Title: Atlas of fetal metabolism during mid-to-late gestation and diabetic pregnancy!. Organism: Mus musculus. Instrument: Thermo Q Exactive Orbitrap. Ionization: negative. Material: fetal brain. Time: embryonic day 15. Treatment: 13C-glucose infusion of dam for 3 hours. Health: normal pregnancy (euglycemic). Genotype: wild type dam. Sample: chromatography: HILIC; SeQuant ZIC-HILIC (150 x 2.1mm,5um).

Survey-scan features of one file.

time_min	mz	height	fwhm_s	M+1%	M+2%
10.88	189.1237	2.9e4	21	-	-
10.88	493.4529	1.8e4	17	-	-
10.88	362.9765	1.5e4	31	-	-
10.94	503.9437	1.5e5	24	-	-
10.94	260.4744	4.7e4	28	23	-
10.94	402.0099	3.6e4	28	-	-
10.94	252.4681	2.3e4	31	-	-
10.94	244.0457	2.2e4	27	-	-
10.94	366.9900	1.3e4	24	-	-
10.94	272.9719	1.3e4	17	-	-
10.94	154.9643	1.0e4	24	-	-
10.99	264.9747	5.7e4	24	26	-
10.99	525.0176	3.4e4	21	-	-
10.99	525.9244	2.9e4	24	-	-
10.99	402.0552	2.5e4	14	-	-
10.99	300.4574	2.2e4	28	-	-
10.99	363.9798	2.0e4	31	-	-
10.99	521.9555	1.9e4	24	-	-
10.99	361.9733	1.8e4	41	-	-
10.99	579.9526	1.4e4	17	-	-
10.99	364.9837	1.3e4	56	-	-
10.99	254.9123	1.2e4	66	-	-
10.99	169.0860	1.0e4	80	-	-
10.99	299.4627	1.0e4	18	-	-
11.06	326.0597	4.0e4	18	-	-
11.06	286.0674	4.0e4	18	-	-
11.06	462.0658	2.5e4	18	-	-
11.06	251.0407	1.4e4	21	-	-
11.06	189.0723	1.3e4	24	-	-
11.06	263.0409	1.2e4	52	-	-
11.06	205.0500	1.0e4	21	-	-
11.12	131.0812	8.2e4	28	-	-
11.12	248.0227	3.9e4	32	22	-
11.12	432.9696	3.0e4	24	-	-
11.12	338.0479	1.4e4	32	-	-
11.12	238.9097	1.2e4	56	-	-
11.17	304.0604	1.2e5	21	-	-
11.17	422.0867	9.5e4	17	23	-
11.17	161.0078	2.2e4	21	-	-
11.17	432.1248	1.5e4	17	-	-
11.17	204.0323	1.3e4	24	-	-
11.23	370.0197	6.0e4	24	-	-
11.23	187.1194	1.4e4	28	-	-
11.23	161.9925	1.0e4	63	-	-
11.29	132.9830	2.3e4	70	-	-
11.29	182.9456	2.3e4	70	-	-
11.29	116.9816	1.7e4	28	-	-
11.35	182.9919	6.5e4	17	-	-
11.35	182.9303	3.8e4	42	-	-
11.35	196.9277	2.3e4	76	-	-
11.35	134.9717	2.2e4	73	-	-
11.35	233.0812	1.3e4	14	-	-
11.41	182.8967	8.9e4	38	-	-
11.41	159.1126	6.8e4	24	-	-
11.41	360.9699	4.9e4	59	-	-
11.41	302.0511	3.6e4	21	-	-
11.41	328.0577	2.3e4	96	-	-
11.41	279.0722	1.9e4	21	-	-
11.41	199.1052	1.6e4	21	-	-
11.41	141.9651	1.4e4	70	-	-
11.41	217.1035	1.2e4	18	-	-
11.41	152.9699	1.2e4	53	-	-
11.41	75.9932	1.1e4	110	-	-
11.46	240.8701	1.8e5	25	-	-
11.46	238.8694	1.3e5	25	-	-
11.46	237.8705	1.2e5	25	-	-
11.46	234.8714	1.0e5	28	-	-
11.46	183.0273	7.1e4	31	-	-
11.46	239.8707	7.1e4	28	-	-
11.46	242.8721	6.7e4	25	-	-
11.46	236.8697	6.7e4	25	-	-
11.46	94.9916	6.7e4	18	-	-
11.46	250.0360	4.4e4	86	-	-
11.46	136.9483	4.3e4	77	-	-
11.46	168.9897	3.7e4	25	-	-
11.46	162.8921	3.2e4	25	-	-
11.46	318.8474	3.2e4	28	-	-
11.46	315.8477	2.6e4	28	-	-
11.46	312.8487	2.2e4	25	-	-
11.46	160.8913	2.1e4	25	-	-
11.46	286.0125	1.9e4	73	-	-
11.46	159.8927	1.7e4	31	-	-
11.46	314.8470	1.6e4	25	-	-
11.46	404.1300	1.6e4	14	-	-
11.46	258.8912	1.3e4	53	-	-
11.46	164.8942	1.3e4	25	-	-
11.46	161.8928	1.2e4	28	-	-
11.46	206.9365	1.2e4	49	-	-
11.46	382.9521	1.1e4	42	-	-
11.46	94.9823	1.1e4	35	-	-
11.46	158.8918	1.0e4	21	-	-
11.52	601.0092	3.9e4	21	-	-
11.52	316.8467	3.0e4	28	-	-
11.52	411.0888	2.9e4	69	-	-
11.52	582.0355	2.7e4	21	39	-
11.52	585.0464	2.2e4	18	-	-
11.52	252.9237	1.9e4	66	-	-
11.52	156.8936	1.9e4	28	-	-
11.52	289.0092	1.7e4	14	-	-
11.52	317.8475	1.3e4	21	-	-
11.52	320.8499	1.2e4	21	-	-
11.52	165.9421	1.1e4	70	-	-
11.59	173.0080	1.4e5	18	-	-
11.59	182.9354	9.0e4	56	-	-
11.59	166.9562	3.8e4	86	-	-
11.59	192.9185	3.0e4	73	-	-
11.59	94.9690	1.8e4	32	-	-
11.59	497.0642	1.1e4	14	-	-
11.64	158.9747	1.7e4	77	-	-
11.64	559.9280	1.7e4	21	-	-
11.70	543.9500	2.0e5	28	25	15
11.70	271.4724	7.8e4	28	21	-
11.70	158.9427	5.2e4	73	-	-
11.70	565.9313	3.2e4	25	30	-
11.70	148.9606	2.3e4	63	-	-
11.70	202.9419	1.6e4	45	-	-
11.70	142.9618	1.6e4	60	-	-
11.70	229.9535	1.4e4	52	-	-
11.76	140.9642	1.0e5	73	-	-
11.76	184.9668	7.4e4	146	-	-
11.76	180.9570	5.4e4	56	-	-
11.76	222.9143	5.3e4	63	-	-
11.76	140.9768	5.0e4	76	-	-
11.76	176.9410	4.1e4	67	-	-
11.76	228.9312	3.4e4	63	-	-
11.76	204.9122	3.4e4	60	-	-
11.76	206.9488	3.2e4	63	-	-
11.76	246.9292	3.1e4	49	-	-
11.76	254.9187	2.8e4	67	-	-
11.76	194.9512	1.5e4	53	-	-
11.76	172.9162	1.4e4	56	-	-
11.76	244.9051	1.4e4	53	-	-
11.76	154.9585	1.2e4	70	-	-
11.76	150.9368	1.2e4	56	-	-
11.76	188.9536	1.2e4	42	-	-
11.76	236.9207	1.2e4	60	-	-
11.76	641.9258	1.2e4	18	-	-
11.76	238.8882	1.1e4	49	-	-
11.76	156.9384	1.1e4	63	-	-
11.76	242.9132	1.1e4	53	-	-
11.76	581.9100	1.0e4	21	-	-
11.76	190.9178	9.9e3	49	-	-
11.82	156.9418	1.2e5	66	-	-
11.82	224.9148	3.1e4	67	-	-
11.82	268.0706	2.3e4	73	-	-
11.82	194.9392	2.0e4	73	-	-
11.82	208.9338	1.9e4	66	-	-
11.82	172.9752	1.4e4	49	-	-
11.82	272.0182	1.4e4	56	-	-
11.82	214.9329	1.3e4	49	-	-
11.82	280.9044	1.2e4	53	-	-
11.82	189.9576	1.2e4	42	-	-
11.82	312.0107	1.2e4	60	-	-
11.82	174.9167	1.1e4	60	-	-
11.82	294.9035	1.1e4	46	-	-
11.88	122.9662	1.3e5	86	-	-
11.88	188.9383	7.9e4	67	-	-
11.88	235.9529	5.8e4	52	-	-
11.88	250.9471	5.1e4	76	-	-
11.88	290.8933	2.9e4	30	-	-
11.88	298.9128	2.6e4	76	-	-
11.88	314.8857	1.9e4	62	-	-
11.88	345.1269	1.8e4	21	-	-
11.88	310.9014	1.7e4	59	-	-
11.88	290.0288	1.6e4	60	-	-
11.88	94.9552	1.4e4	31	-	-
11.88	233.9235	1.3e4	59	-	-
11.88	153.0656	1.3e4	24	-	-
11.88	313.9303	1.2e4	39	-	-
11.93	272.8828	1.5e5	38	-	-
11.93	323.1452	9.2e4	27	14	-
11.93	232.9239	9.0e4	62	-	-
11.93	114.9327	5.4e4	34	-	-
11.93	143.9143	4.4e4	48	-	-
11.93	123.9451	4.2e4	23	-	-
11.93	273.8826	3.1e4	41	-	-
11.93	118.9255	3.0e4	34	-	-
11.93	350.8597	1.8e4	37	-	-
11.93	274.8802	1.4e4	41	-	-
11.93	116.9413	1.3e4	23	-	-
11.93	94.9822	1.1e4	34	-	-
11.93	183.1015	1.1e4	77	-	-
11.93	316.8894	1.0e4	30	-	-
11.99	174.9536	5.5e4	62	-	-
11.99	343.0625	2.0e4	23	-	-
11.99	220.9355	1.9e4	76	-	-
11.99	155.9457	1.3e4	52	-	-
11.99	116.9138	1.2e4	27	-	-
11.99	396.1650	1.1e4	17	-	-
11.99	321.0136	1.1e4	13	-	-
12.05	206.0457	5.7e4	90	-	-
12.05	306.1664	4.7e4	23	-	-
12.05	287.0384	4.4e4	20	-	-
12.05	309.0524	3.5e4	20	-	-
12.05	265.0448	3.1e4	23	-	-
12.05	244.1658	3.1e4	23	-	-
12.05	690.0578	2.3e4	17	-	-
12.05	351.0088	2.0e4	20	-	-
12.05	281.0215	1.8e4	20	-	-
12.05	357.0261	1.6e4	17	-	-
12.05	327.0310	1.5e4	13	-	-
12.05	305.0365	1.3e4	13	-	-
12.05	379.0418	1.3e4	17	-	-
12.05	235.1205	1.1e4	31	-	-
12.05	250.1441	1.0e4	99	-	-
12.10	265.0565	2.0e5	20	7	-
12.10	203.0877	1.8e5	23	9	14
12.10	219.0654	1.4e5	20	-	-
12.10	229.0797	1.3e5	20	-	-
12.10	331.1830	1.2e5	16	21	-
12.10	154.0608	1.2e5	20	-	-
12.10	154.9460	1.0e5	66	-	-
12.10	173.9564	8.2e4	69	13	-
12.10	118.0495	8.1e4	23	-	-
12.10	251.0619	6.8e4	20	-	-
12.10	241.0854	6.7e4	17	-	-
12.10	285.0375	6.2e4	23	-	-
12.10	124.0060	5.9e4	76	-	-
12.10	243.0806	5.8e4	20	-	-
12.10	347.1604	5.6e4	16	-	-
12.10	291.0546	5.4e4	20	-	-
12.10	269.0725	5.3e4	20	-	-
12.10	146.0940	5.2e4	16	-	-
12.10	413.1313	4.5e4	13	-	-
12.10	353.1774	4.3e4	16	-	-
12.10	291.2032	4.2e4	13	-	-
12.10	223.0871	4.2e4	23	-	-
12.10	212.0880	4.1e4	29	-	-
12.10	411.1491	4.0e4	13	-	-
12.10	269.0603	4.0e4	20	-	-
12.10	334.1410	3.9e4	17	-	-
12.10	293.1754	3.8e4	50	-	-
12.10	356.1855	3.8e4	13	-	-
12.10	433.1434	3.6e4	16	-	-
12.10	397.0397	3.6e4	17	-	-
12.10	105.9345	3.4e4	182	-	-
12.10	340.1831	3.2e4	13	-	-
12.10	419.1491	3.1e4	13	-	-
12.10	453.1242	2.6e4	13	-	-
12.10	381.2023	2.4e4	36	-	-
12.10	245.0539	2.4e4	16	-	-
12.10	397.1671	2.3e4	13	-	-
12.10	252.0811	2.0e4	17	-	-
12.10	433.1304	2.0e4	13	-	-
12.10	427.1271	1.9e4	13	-	-
12.10	267.0360	1.8e4	13	-	-
12.10	100.9322	1.8e4	13	-	-
12.10	437.1469	1.8e4	13	-	-
12.10	301.0645	1.7e4	17	-	-
12.10	385.0153	1.5e4	13	-	-
12.10	307.0283	1.4e4	13	-	-
12.10	201.0869	1.3e4	20	-	-
12.10	197.9567	1.3e4	83	-	-
12.10	127.0751	1.2e4	320	-	-
12.10	303.0122	1.1e4	17	-	-
12.10	277.0561	1.1e4	17	-	-
12.10	260.1288	1.1e4	33	-	-
12.10	242.1026	1.0e4	69	-	-
12.10	235.1808	1.0e4	13	-	-
12.16	195.9048	1.8e5	34	9	-
12.16	170.9957	1.4e5	79	-	-
12.16	117.9273	1.3e5	34	8	-
12.16	115.9193	7.4e4	20	-	-
12.16	192.9104	5.9e4	40	-	-
12.16	371.1754	5.4e4	16	-	-
12.16	196.9022	4.6e4	37	-	-
12.16	243.0743	3.3e4	16	-	-
12.16	238.1077	3.2e4	106	-	-
12.16	457.0190	3.0e4	16	-	-
12.16	351.1821	2.7e4	16	-	-
12.16	336.8977	2.4e4	73	-	-
12.16	156.0654	2.1e4	156	-	-
12.16	94.9546	2.0e4	268	-	-
12.16	145.1089	2.0e4	13	-	-
12.16	170.0811	1.8e4	397	-	-
12.16	139.0057	1.8e4	76	-	-
12.16	188.0919	1.7e4	60	-	-
12.16	116.8937	1.5e4	33	-	-
12.16	99.9243	1.4e4	34	-	-
12.16	164.0341	1.3e4	55	-	-
12.16	226.1077	1.3e4	102	-	-
12.16	143.0812	1.1e4	22	-	-
12.16	674.0621	1.1e4	19	-	-
12.21	406.9014	5.4e4	69	-	-
12.21	182.9791	2.4e4	56	-	-
12.21	138.9862	1.6e4	189	-	-
12.21	113.0343	1.1e4	327	-	-
12.21	201.0758	1.0e4	96	-	-
12.27	111.0072	1.5e5	10	-	-
12.27	488.1357	1.0e5	16	30	-
12.27	440.0203	9.7e4	29	-	-
12.27	510.1155	5.7e4	13	-	-
12.27	504.1138	5.7e4	16	-	-
12.27	553.1320	4.3e4	29	-	-
12.27	526.0946	4.2e4	13	-	-
12.27	462.0031	4.2e4	29	-	-
12.27	461.9888	3.6e4	33	-	-
12.27	365.0282	3.2e4	29	-	-
12.27	246.9610	2.1e4	444	-	-
12.27	209.0084	2.1e4	13	-	-
12.27	131.0700	1.7e4	396	-	-
12.27	88.0026	1.6e4	369	-	-
12.27	126.0295	1.4e4	89	-	-
12.27	190.9899	1.4e4	16	-	-
12.27	187.0964	1.4e4	397	-	-
12.27	190.9484	1.4e4	16	-	-
12.32	319.9912	1.3e5	13	21	-
12.32	685.0948	1.3e5	23	-	-
12.32	358.0177	1.1e5	29	13	-
12.32	182.9367	1.0e5	53	-	-
12.32	182.9548	8.1e4	75	-	-
12.32	440.0071	7.7e4	29	19	-
12.32	490.1241	4.7e4	16	-	-
12.32	707.0705	4.0e4	23	-	-
12.32	159.5491	3.7e4	16	-	-
12.32	86.0230	2.8e4	29	-	-
12.32	184.9342	2.6e4	49	-	-
12.32	874.1976	2.5e4	16	-	-
12.32	478.0046	2.3e4	16	-	-
12.32	241.2166	2.2e4	81	-	-
12.32	579.9892	2.1e4	13	-	-
12.32	152.0704	1.8e4	36	-	-
12.32	126.0546	1.6e4	59	-	-
12.32	112.0026	1.6e4	20	-	-
12.32	294.9930	1.5e4	29	-	-
12.32	191.0478	1.2e4	26	-	-
12.37	984.1801	1.9e5	13	35	-
12.37	71.2378	1.8e5	16	-	-
12.37	137.5313	1.7e5	16	-	-
12.37	172.0603	1.6e5	16	-	-
12.37	502.0121	1.5e5	23	20	-
12.37	80.0156	1.4e5	23	-	-
12.37	324.0750	1.4e5	23	33	-
12.37	358.0084	1.3e5	26	14	-
12.37	380.0282	1.2e5	16	-	-
12.37	679.0797	1.2e5	20	36	-
12.37	284.0404	1.1e5	20	21	-
12.37	531.1486	1.1e5	26	16	-
12.37	196.0603	9.0e4	19	-	-
12.37	398.0383	8.1e4	16	-	-
12.37	173.0079	7.4e4	20	-	-
12.37	423.0386	7.3e4	23	-	-
12.37	701.0620	6.5e4	23	24	-
12.37	150.5209	5.5e4	16	-	-
12.37	665.0921	4.7e4	19	-	-
12.37	71.2367	4.6e4	16	-	-
12.37	417.9921	4.4e4	16	-	-
12.37	761.0877	4.3e4	16	-	-
12.37	73.6803	4.2e4	16	-	-
12.37	852.2184	4.2e4	16	-	-
12.37	501.0161	4.0e4	19	-	-
12.37	362.0179	3.8e4	16	-	-
12.37	107.5206	3.8e4	13	-	-
12.37	346.0580	3.7e4	16	-	-
12.37	380.0003	3.5e4	29	-	-
12.37	129.0277	3.1e4	16	-	-
12.37	75.5129	2.7e4	16	-	-
12.37	521.5454	2.7e4	13	-	-
12.37	185.0249	2.5e4	22	-	-
12.37	306.0642	2.4e4	16	-	-
12.37	127.0135	1.8e4	123	-	-
12.37	73.6792	1.8e4	16	-	-
12.37	328.0466	1.7e4	19	-	-
12.37	129.9989	1.6e4	224	-	-
12.37	80.2664	1.5e4	13	-	-
12.37	441.9826	1.5e4	16	-	-
12.37	777.0553	1.2e4	13	-	-
12.42	342.0312	2.1e5	26	20	14
12.42	320.2188	1.9e5	16	13	-
12.42	182.8974	1.0e5	39	-	-
12.42	319.9813	9.7e4	23	-	-
12.42	302.1081	7.7e4	26	-	-
12.42	320.0076	7.3e4	16	-	-
12.42	320.0983	6.9e4	13	-	-
12.42	362.0301	4.6e4	23	-	-
12.42	302.1947	4.0e4	16	-	-
12.42	184.8937	3.3e4	53	-	-
12.42	129.5156	2.4e4	16	-	-
12.42	360.0418	2.3e4	29	-	-
12.42	687.0723	2.1e4	19	-	-
12.42	138.0330	1.9e4	13	-	-
12.42	198.0396	1.6e4	16	-	-
12.42	366.0009	1.4e4	19	-	-
12.42	226.9531	1.3e4	254	-	-
12.42	160.0240	1.3e4	153	-	-
12.42	142.0860	1.3e4	237	-	-
12.42	104.9987	1.2e4	151	-	-
12.48	182.9548	7.4e4	60	-	-
12.48	815.2420	6.3e4	17	-	-
12.48	535.9948	3.6e4	19	-	-
12.48	783.0661	1.8e4	16	-	-
12.48	196.0355	1.8e4	26	-	-
12.48	100.0389	1.8e4	46	-	-
12.48	237.1336	1.6e4	401	-	-
12.48	200.0022	1.5e4	354	-	-
12.48	132.0289	1.2e4	164	-	-
12.54	364.0255	2.1e5	33	-	-
12.54	182.9912	9.4e4	46	-	-
12.54	837.2231	4.9e4	13	-	-
12.54	379.9894	4.4e4	26	-	-
